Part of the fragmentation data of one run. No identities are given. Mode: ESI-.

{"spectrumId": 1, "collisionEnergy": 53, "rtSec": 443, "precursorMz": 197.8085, "msms": [[160.8433, 466], [162.8403, 877], [174.8972, 346], [197.8089, 999]]}

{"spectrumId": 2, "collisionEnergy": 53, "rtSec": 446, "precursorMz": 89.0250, "msms": [[71.0139, 26], [87.0093, 19], [89.0251, 999]]}

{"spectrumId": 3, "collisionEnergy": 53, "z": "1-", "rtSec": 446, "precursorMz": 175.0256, "msms": [[57.4921, 40], [66.1462, 47], [69.0347, 167], [74.1855, 56], [83.3250, 44], [87.0094, 999], [113.2705, 50], [132.9551, 53], [150.3770, 55]]}

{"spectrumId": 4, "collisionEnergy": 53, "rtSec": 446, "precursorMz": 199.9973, "msms": [[79.9578, 999], [119.0515, 402], [121.0312, 548], [164.8370, 148]]}

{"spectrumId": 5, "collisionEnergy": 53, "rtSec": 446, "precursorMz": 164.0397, "msms": [[79.9577, 999], [80.9657, 319], [91.9734, 108], [121.8373, 84], [164.0400, 333]]}

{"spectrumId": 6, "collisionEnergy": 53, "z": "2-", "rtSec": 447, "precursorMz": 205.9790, "msms": [[79.9578, 999], [91.0198, 74], [132.0233, 50], [166.0013, 106], [166.5032, 56], [195.0460, 123], [196.0490, 53], [223.0410, 95], [252.0429, 186], [253.0468, 98]]}

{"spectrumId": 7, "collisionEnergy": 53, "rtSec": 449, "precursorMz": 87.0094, "msms": [[52.7718, 140], [56.4360, 122], [59.0136, 140], [66.7785, 147], [68.7523, 139], [75.6740, 189], [77.2691, 163], [87.0094, 999]]}

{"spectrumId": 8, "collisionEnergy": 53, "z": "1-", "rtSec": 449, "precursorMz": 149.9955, "msms": [[65.4527, 639], [149.9960, 999]]}

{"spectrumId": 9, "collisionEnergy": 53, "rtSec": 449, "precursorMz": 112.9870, "msms": [[68.9959, 999], [69.0348, 154], [91.9739, 693], [91.9792, 210]]}

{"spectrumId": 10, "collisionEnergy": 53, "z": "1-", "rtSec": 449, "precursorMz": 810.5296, "msms": [[78.9594, 999], [91.9730, 40], [152.9972, 92], [283.2646, 260], [414.8294, 44], [810.5338, 171]]}

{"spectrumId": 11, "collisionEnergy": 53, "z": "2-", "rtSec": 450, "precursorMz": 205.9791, "msms": [[79.9577, 999], [80.9176, 89], [81.9535, 313], [87.0094, 217], [91.0197, 89], [166.5033, 151], [167.0003, 123], [195.0467, 164], [252.0424, 349], [253.0466, 146]]}

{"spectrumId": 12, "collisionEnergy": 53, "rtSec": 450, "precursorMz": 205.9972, "msms": [[79.9577, 999], [91.0196, 71], [132.0229, 54], [166.0011, 245], [167.0514, 41], [195.0459, 143]]}

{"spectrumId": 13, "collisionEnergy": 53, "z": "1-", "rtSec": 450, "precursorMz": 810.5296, "msms": [[78.9594, 999], [91.9722, 76], [91.9769, 67], [116.0182, 60], [152.9976, 161], [283.2644, 175], [284.2663, 86]]}

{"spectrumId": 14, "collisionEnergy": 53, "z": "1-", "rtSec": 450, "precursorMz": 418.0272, "msms": [[54.5807, 430], [58.3732, 457], [64.4846, 464], [65.8231, 498], [75.5721, 464], [85.8549, 550], [86.8717, 553], [91.9764, 999], [158.1304, 649]]}

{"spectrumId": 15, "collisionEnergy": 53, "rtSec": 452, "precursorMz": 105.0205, "msms": [[59.0136, 157], [72.9934, 306], [75.0090, 283], [105.0207, 999]]}

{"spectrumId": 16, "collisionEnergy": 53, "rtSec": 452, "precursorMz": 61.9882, "msms": [[61.9883, 999]]}

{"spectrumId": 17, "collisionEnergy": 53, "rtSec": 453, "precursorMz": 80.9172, "msms": [[80.9172, 999]]}

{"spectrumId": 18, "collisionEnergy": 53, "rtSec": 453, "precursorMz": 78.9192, "msms": [[78.9192, 999]]}

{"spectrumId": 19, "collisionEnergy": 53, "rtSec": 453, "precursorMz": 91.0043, "msms": [[50.0170, 911], [51.0380, 828], [82.9632, 999]]}

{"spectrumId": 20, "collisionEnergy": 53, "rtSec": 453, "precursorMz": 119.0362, "msms": [[64.0681, 183], [70.9011, 200], [71.8904, 233], [72.9933, 589], [75.0090, 363], [91.9743, 223], [100.0083, 237], [119.0361, 999]]}

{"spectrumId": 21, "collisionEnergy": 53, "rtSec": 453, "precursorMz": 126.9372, "msms": [[58.0298, 785], [82.9468, 999], [83.0559, 491], [125.0683, 559]]}

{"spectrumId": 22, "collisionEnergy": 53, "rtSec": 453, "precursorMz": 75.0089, "msms": [[51.0137, 128], [55.6512, 137], [66.3671, 149], [71.6355, 142], [75.0090, 999]]}

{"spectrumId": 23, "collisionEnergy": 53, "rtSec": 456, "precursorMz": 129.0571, "msms": [[56.4292, 551], [67.0778, 478], [94.2850, 523], [101.6168, 568], [107.6803, 573], [129.0569, 999]]}

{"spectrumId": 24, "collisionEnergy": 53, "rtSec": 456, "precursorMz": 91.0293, "msms": [[54.3523, 141], [56.2206, 142], [74.6657, 169], [78.1300, 172], [81.8675, 165], [91.0292, 999]]}

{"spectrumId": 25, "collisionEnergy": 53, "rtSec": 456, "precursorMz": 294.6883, "msms": [[78.9192, 999], [80.9172, 604], [294.6887, 273]]}

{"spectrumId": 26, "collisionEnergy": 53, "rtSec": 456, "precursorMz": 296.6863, "msms": [[78.9191, 483], [80.9172, 999], [296.6863, 308]]}

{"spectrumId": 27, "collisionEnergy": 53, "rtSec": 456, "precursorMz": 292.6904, "msms": [[78.9193, 999], [80.9172, 65], [292.6907, 223]]}

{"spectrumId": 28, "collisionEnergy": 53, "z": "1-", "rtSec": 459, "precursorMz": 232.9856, "msms": [[55.0796, 55], [80.9172, 999], [87.3884, 71], [92.1249, 68]]}

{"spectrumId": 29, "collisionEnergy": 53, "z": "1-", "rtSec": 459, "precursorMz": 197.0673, "msms": [[57.9296, 453], [71.9219, 466], [79.9577, 999], [83.8714, 600], [113.9085, 589], [154.0415, 520]]}

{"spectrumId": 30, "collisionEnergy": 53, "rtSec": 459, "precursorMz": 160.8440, "msms": [[71.0138, 62], [78.9192, 991], [80.9173, 999], [160.8440, 135]]}

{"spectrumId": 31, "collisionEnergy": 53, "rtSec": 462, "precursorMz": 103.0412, "msms": [[57.0344, 394], [59.0138, 999], [73.0297, 337], [98.9386, 207], [103.0413, 872]]}

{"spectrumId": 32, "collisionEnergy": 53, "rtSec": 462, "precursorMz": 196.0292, "msms": [[59.0530, 56], [79.9577, 999], [80.9656, 99], [86.9873, 61], [92.0862, 57], [124.0085, 302], [143.0254, 56], [196.0292, 211]]}

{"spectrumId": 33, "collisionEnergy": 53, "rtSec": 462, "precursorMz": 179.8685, "msms": [[80.9173, 999], [101.7782, 61]]}

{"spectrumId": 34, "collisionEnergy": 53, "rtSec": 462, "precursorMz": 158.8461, "msms": [[78.9193, 999], [158.8468, 41]]}

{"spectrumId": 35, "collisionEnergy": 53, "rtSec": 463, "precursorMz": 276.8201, "msms": [[64.6517, 272], [68.4007, 233], [74.6976, 255], [74.8906, 300], [78.9195, 688], [80.9174, 999], [129.7791, 276], [155.7198, 294]]}

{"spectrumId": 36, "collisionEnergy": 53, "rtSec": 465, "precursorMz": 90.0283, "msms": [[52.4933, 29], [52.8240, 25], [54.3543, 26], [68.4862, 31], [90.0285, 999]]}

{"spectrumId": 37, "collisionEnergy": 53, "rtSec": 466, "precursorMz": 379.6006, "msms": [[57.8977, 61], [80.9172, 999], [91.9743, 134], [113.1341, 66], [252.7687, 69], [269.2272, 73], [298.6847, 211], [350.0554, 82]]}

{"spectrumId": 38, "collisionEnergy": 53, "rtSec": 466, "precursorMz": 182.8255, "msms": [[78.9192, 870], [80.9172, 999], [91.9740, 91], [92.9643, 40], [115.8581, 51], [166.1439, 41], [182.8255, 408]]}

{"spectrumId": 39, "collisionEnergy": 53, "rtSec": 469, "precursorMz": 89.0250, "msms": [[71.0140, 22], [87.0095, 17], [89.0251, 999]]}

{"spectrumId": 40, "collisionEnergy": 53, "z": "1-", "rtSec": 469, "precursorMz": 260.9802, "msms": [[56.0368, 114], [78.9192, 174], [80.9172, 999], [91.9757, 153], [95.0512, 387], [137.0624, 358], [256.8210, 143]]}

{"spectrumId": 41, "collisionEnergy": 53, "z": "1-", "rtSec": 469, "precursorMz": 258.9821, "msms": [[78.9193, 999], [91.9763, 263], [137.9739, 153], [240.9426, 217]]}

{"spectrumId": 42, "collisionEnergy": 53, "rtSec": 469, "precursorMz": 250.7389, "msms": [[78.9192, 999], [80.9172, 753], [97.9300, 62], [250.7389, 348]]}

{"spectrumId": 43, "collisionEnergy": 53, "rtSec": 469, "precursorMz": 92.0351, "msms": [[90.8602, 192], [91.9729, 418], [91.9779, 400], [92.0352, 999], [92.0480, 230]]}

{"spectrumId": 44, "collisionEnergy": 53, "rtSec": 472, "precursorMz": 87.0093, "msms": [[50.7632, 110], [54.2721, 97], [56.9017, 96], [74.0631, 118], [76.7631, 125], [79.8223, 116], [82.5712, 119], [87.0095, 999]]}

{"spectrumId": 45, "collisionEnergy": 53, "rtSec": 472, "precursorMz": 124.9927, "msms": [[79.9577, 999], [94.9817, 215], [106.9821, 67], [124.9927, 554]]}

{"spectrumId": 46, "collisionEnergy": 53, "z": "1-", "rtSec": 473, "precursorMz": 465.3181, "msms": [[78.9595, 999], [140.0132, 82], [268.2736, 57], [465.3180, 381]]}

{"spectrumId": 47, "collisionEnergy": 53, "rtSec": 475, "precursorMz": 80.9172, "msms": [[60.0009, 11], [74.3954, 11], [80.9172, 999]]}

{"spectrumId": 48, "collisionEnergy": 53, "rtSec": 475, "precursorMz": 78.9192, "msms": [[75.9106, 11], [78.9192, 999]]}

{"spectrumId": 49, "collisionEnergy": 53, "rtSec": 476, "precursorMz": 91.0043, "msms": [[52.0770, 931], [61.8945, 836], [64.0523, 999]]}

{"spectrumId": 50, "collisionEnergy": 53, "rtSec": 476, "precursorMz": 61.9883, "msms": [[61.9883, 999]]}

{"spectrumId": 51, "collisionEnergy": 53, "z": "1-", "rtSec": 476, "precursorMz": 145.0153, "msms": [[66.0318, 660], [91.9768, 698], [92.9824, 825], [101.0258, 999]]}

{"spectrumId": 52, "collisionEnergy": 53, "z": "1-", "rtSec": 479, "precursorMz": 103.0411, "msms": [[59.0137, 557], [70.9549, 258], [72.9932, 891], [75.0091, 999]]}

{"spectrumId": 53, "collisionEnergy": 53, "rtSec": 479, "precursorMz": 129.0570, "msms": [[78.0961, 438], [82.9339, 424], [84.9436, 635], [91.9734, 999], [129.0570, 735]]}

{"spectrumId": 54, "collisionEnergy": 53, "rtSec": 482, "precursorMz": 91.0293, "msms": [[56.4425, 159], [60.1338, 147], [61.2976, 143], [67.0991, 144], [70.6758, 159], [91.0293, 999]]}

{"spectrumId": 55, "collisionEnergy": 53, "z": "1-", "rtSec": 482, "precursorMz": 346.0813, "msms": [[79.9577, 999], [91.9715, 414], [91.9763, 666], [124.9923, 463], [130.8783, 361], [136.1658, 340]]}

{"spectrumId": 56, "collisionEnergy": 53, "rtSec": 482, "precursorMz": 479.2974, "msms": [[78.9595, 999], [91.9725, 79], [91.9779, 75], [140.0132, 63], [196.0389, 51], [281.2477, 152], [282.2512, 413], [479.2979, 881]]}

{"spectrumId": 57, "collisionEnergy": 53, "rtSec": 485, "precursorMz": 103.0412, "msms": [[57.0344, 672], [59.0137, 999], [73.0297, 449], [91.9747, 582], [103.0412, 946]]}

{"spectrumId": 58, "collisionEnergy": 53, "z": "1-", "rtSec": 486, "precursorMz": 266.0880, "msms": [[65.5773, 475], [91.9759, 999], [96.9476, 564], [128.8050, 575], [134.7157, 541], [141.2008, 591]]}

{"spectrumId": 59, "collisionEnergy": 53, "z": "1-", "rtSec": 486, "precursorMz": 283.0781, "msms": [[61.9883, 999], [78.9197, 271], [88.1216, 267], [101.9927, 305], [151.8447, 294], [163.9142, 322], [171.0840, 300]]}

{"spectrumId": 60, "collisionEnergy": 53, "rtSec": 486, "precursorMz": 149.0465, "msms": [[71.0140, 193], [73.0297, 304], [89.0251, 779], [149.0469, 999]]}

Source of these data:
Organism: Rattus norvegicus
Acquired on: Thermo Q Exactive Orbitrap
Preparation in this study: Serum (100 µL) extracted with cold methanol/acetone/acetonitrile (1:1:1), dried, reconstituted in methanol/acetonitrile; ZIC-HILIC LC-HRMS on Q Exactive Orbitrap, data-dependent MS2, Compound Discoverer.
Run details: dose: 15 mg/kg/day; time: 3 weeks treatment; health: chronic social isolation (depression model); material: serum; treatment: fluoxetine
Data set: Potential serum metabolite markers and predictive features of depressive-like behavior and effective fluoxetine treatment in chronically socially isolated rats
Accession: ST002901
